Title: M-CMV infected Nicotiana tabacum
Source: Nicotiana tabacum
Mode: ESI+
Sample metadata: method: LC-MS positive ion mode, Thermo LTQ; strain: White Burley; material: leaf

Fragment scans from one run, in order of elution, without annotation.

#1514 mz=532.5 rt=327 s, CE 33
strong (>30%): 353.4 497.4
medium (5-30%): 243.3 261.2 335.4 514.9
weak (<5%): 515.6

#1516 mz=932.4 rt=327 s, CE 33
strong (>30%): 573.7 591.5
medium (5-30%): 287.1 313.4 335.4 590.8 593.6 631.7 648.6 649.7 650.8 652.9 653.9 654.7 655.7 675.7 735.6 862.6 863.6 913.8
weak (<5%): 632.7 900.8

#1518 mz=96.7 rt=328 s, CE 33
strong (>30%): 95.9
medium (5-30%): 97.0

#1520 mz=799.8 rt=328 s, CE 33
strong (>30%): 519.4 521.5
medium (5-30%): 520.5 522.5

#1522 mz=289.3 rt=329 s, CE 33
strong (>30%): 271.3
medium (5-30%): 133.0 135.0 215.2 231.2 245.4
weak (<5%): 161.1 201.2 233.2

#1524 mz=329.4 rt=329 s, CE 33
strong (>30%): 311.4
medium (5-30%): 255.1 282.4 310.7 312.4
weak (<5%): 187.2 219.4

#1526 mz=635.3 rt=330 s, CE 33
strong (>30%): 329.4

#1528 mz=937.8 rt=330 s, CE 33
strong (>30%): 659.5 681.6
medium (5-30%): 519.5 660.5 682.6 775.8

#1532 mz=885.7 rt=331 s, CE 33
strong (>30%): 547.5 607.4
medium (5-30%): 548.5 608.4 857.9 858.9
weak (<5%): 579.5

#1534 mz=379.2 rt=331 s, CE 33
strong (>30%): 250.1 361.9
medium (5-30%): 361.3

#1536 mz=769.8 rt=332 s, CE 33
strong (>30%): 491.4 519.5
medium (5-30%): 492.5 520.6

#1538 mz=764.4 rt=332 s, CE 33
strong (>30%): 585.6
medium (5-30%): 567.6 729.5
weak (<5%): 335.4 493.7

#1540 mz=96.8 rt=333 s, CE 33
strong (>30%): 96.0
medium (5-30%): 97.0

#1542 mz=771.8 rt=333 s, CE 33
strong (>30%): 491.4 492.4 519.5 520.5
medium (5-30%): 493.4 521.5

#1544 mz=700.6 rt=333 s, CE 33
strong (>30%): 357.3 429.3 683.5
medium (5-30%): 358.4 375.1 430.4 681.0 681.7 682.9
weak (<5%): 269.2 385.3

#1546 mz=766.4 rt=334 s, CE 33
strong (>30%): 585.7 586.7
medium (5-30%): 335.3 567.6 568.7
weak (<5%): 729.7

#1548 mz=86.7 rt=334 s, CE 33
strong (>30%): 86.9
weak (<5%): 69.0

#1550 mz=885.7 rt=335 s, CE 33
strong (>30%): 547.4 607.4
medium (5-30%): 548.4 608.6 857.7 858.8
weak (<5%): 579.5

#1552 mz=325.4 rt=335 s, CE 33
strong (>30%): 306.4 307.4
medium (5-30%): 100.0 113.0 164.3 200.3 221.4 225.3 239.4 250.5 260.3 261.7 262.4 279.0 286.5 287.2 292.4 293.1 295.2 305.5 308.3 310.4

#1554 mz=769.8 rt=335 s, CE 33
strong (>30%): 491.5 519.5
medium (5-30%): 492.6 520.6

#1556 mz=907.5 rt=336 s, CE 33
strong (>30%): 553.4
medium (5-30%): 554.4 629.6
weak (<5%): 630.5

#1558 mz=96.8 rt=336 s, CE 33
strong (>30%): 95.9
medium (5-30%): 97.0

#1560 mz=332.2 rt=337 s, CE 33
strong (>30%): 313.3 314.6 315.2
medium (5-30%): 263.0 269.2 300.1
weak (<5%): 189.2 217.2 245.3 277.2 299.0

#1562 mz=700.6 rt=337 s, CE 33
strong (>30%): 429.3 683.4
medium (5-30%): 357.3 430.5 681.4
weak (<5%): 358.3 375.2

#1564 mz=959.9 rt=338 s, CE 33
strong (>30%): 681.6
medium (5-30%): 519.4 682.6 797.7

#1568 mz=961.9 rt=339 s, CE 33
strong (>30%): 681.6 682.6
medium (5-30%): 519.5 683.6
weak (<5%): 797.8

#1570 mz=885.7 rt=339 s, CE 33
strong (>30%): 547.4 607.4
medium (5-30%): 548.5 608.4 857.8 858.9

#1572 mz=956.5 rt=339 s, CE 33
strong (>30%): 613.6 614.7
medium (5-30%): 335.4 595.7 596.8 757.6

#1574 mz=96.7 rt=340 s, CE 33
strong (>30%): 95.8
medium (5-30%): 96.9

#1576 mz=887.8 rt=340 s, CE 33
strong (>30%): 591.5 607.5 608.6 609.5
medium (5-30%): 547.4 548.5 610.6 857.8 858.8 869.6
weak (<5%): 592.6
